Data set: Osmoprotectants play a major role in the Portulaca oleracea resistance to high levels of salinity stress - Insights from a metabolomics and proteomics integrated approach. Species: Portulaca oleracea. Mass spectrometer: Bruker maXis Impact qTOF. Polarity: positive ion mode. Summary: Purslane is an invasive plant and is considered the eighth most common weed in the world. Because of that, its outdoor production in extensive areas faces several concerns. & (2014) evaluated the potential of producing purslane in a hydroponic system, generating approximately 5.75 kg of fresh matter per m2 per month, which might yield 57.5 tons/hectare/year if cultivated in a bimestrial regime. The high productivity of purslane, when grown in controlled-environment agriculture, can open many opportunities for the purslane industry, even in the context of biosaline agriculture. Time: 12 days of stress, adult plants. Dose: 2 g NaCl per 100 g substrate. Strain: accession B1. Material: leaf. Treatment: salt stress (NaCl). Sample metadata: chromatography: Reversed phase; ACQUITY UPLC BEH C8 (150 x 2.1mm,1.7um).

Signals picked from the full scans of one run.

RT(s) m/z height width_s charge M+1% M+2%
992 752.0 1.3e3 4 - - -
993 372.3 1.8e3 4 - - -
993 162.0 1.6e3 11 - - -
994 383.3 1.5e3 4 - - -
994 81.0 1.4e3 1 - - -
994 158.2 1.8e3 8 - - -
995 241.2 2.3e3 8 - - -
995 147.0 1.7e3 29 - - -
995 129.1 1.5e3 8 - - -
995 245.1 1.3e3 3 - - -
995 754.0 2.0e3 49 - - -
995 239.1 1.7e3 10 - - -
995 147.1 1.6e3 3 - - -
995 283.3 1.3e3 2 - - -
995 494.6 1.3e3 2 - - -
996 259.2 2.7e3 9 - - -
996 640.5 2.3e3 9 - - -
996 194.1 2.0e3 10 - - -
996 103.1 1.4e3 3 - - -
996 531.4 1.4e3 4 - - -
996 162.0 1.3e3 4 - - -
997 96.0 2.5e3 75 - - -
997 458.3 1.7e3 11 - - -
997 452.4 1.7e3 8 - - -
997 385.3 1.4e3 6 - - -
997 501.4 1.6e3 11 - - -
997 301.1 1.3e3 2 - - -
997 494.6 2.1e3 10 - - -
997 645.5 1.5e3 3 - - -
998 540.4 1.3e3 6 - - -
998 391.3 1.7e3 5 - - -
998 81.0 1.4e3 3 - - -
998 694.0 1.3e3 1 - - -
998 557.1 1.4e3 5 - - -
999 640.5 1.8e3 4 - - -
1000 469.4 1.4e3 10 - - -
1000 195.1 2.4e3 22 - - -
1000 725.5 1.5e3 6 - - -
1000 570.5 1.3e3 5 - - -
1000 601.5 1.5e3 3 - - -
1001 289.1 1.2e3 2 - - -
1001 754.5 1.8e3 17 - - -
1001 570.5 1.3e3 5 - - -
1002 150.1 1.5e3 16 - - -
1002 540.4 1.2e3 2 - - -
1003 473.2 1.9e3 8 - - -
1003 211.0 1.8e3 5 - - -
1003 371.3 1.1e3 3 - - -
1003 596.5 1.6e3 8 - - -
1003 193.0 1.3e3 5 - - -
1003 531.4 1.4e3 2 - - -
1003 283.2 1.1e3 5 - - -
1004 158.2 1.6e3 4 - - -
1004 469.4 1.4e3 10 - - -
1004 391.3 2.0e3 4 - - -
1004 547.2 1.2e3 4 - - -
1005 106.0 1.3e3 4 - - -
1006 557.4 1.9e3 13 - - -
1006 570.5 1.5e3 5 - - -
1007 606.9 1.8e3 12 - - -
1007 606.4 2.6e3 18 - - -
1007 160.0 1.6e3 5 - - -
1007 162.0 1.2e3 4 - - -
1008 664.5 2.3e3 25 - - -
1008 725.0 1.5e3 5 - - -
1008 665.0 2.1e3 13 - - -
1008 552.5 1.4e3 4 - - -
1009 414.3 1.4e3 2 - - -
1009 616.9 1.2e3 3 - - -
1009 513.4 2.1e3 17 - - -
1010 609.9 1.8e3 8 - - -
1010 696.5 1.4e3 4 - - -
1010 150.1 1.4e3 5 - - -
1011 754.5 1.5e3 6 - - -
1011 551.6 1.6e3 3 - - -
1011 372.2 1.4e3 9 - - -
1012 667.5 2.6e3 27 - - -
1012 144.0 1.6e3 4 - - -
1012 425.4 2.3e3 13 - - -
1012 339.3 1.7e3 13 - - -
1012 81.0 1.4e3 3 - - -
1013 301.1 1.6e3 9 - - -
1013 385.2 1.3e3 6 - - -
1013 677.4 1.2e3 2 - - -
1014 531.4 1.3e3 6 - - -
1014 507.1 1.9e3 4 - - -
1014 698.5 1.7e3 4 - - -
1014 357.1 1.6e3 7 - - -
1014 217.1 2.8e3 5 - - -
1014 367.1 1.7e3 9 - - -
1014 575.4 1.5e3 4 - - -
1015 383.3 1.3e3 5 - - -
1015 261.1 2.8e3 19 - - -
1015 326.3 1.7e3 4 - - -
1015 785.5 1.2e3 4 - - -
1016 362.9 2.3e3 5 - - -
1016 349.2 2.1e3 63 - - -
1016 294.9 1.9e3 4 - - -
1016 232.9 1.9e3 8 - - -
1016 501.4 2.7e3 8 - - -
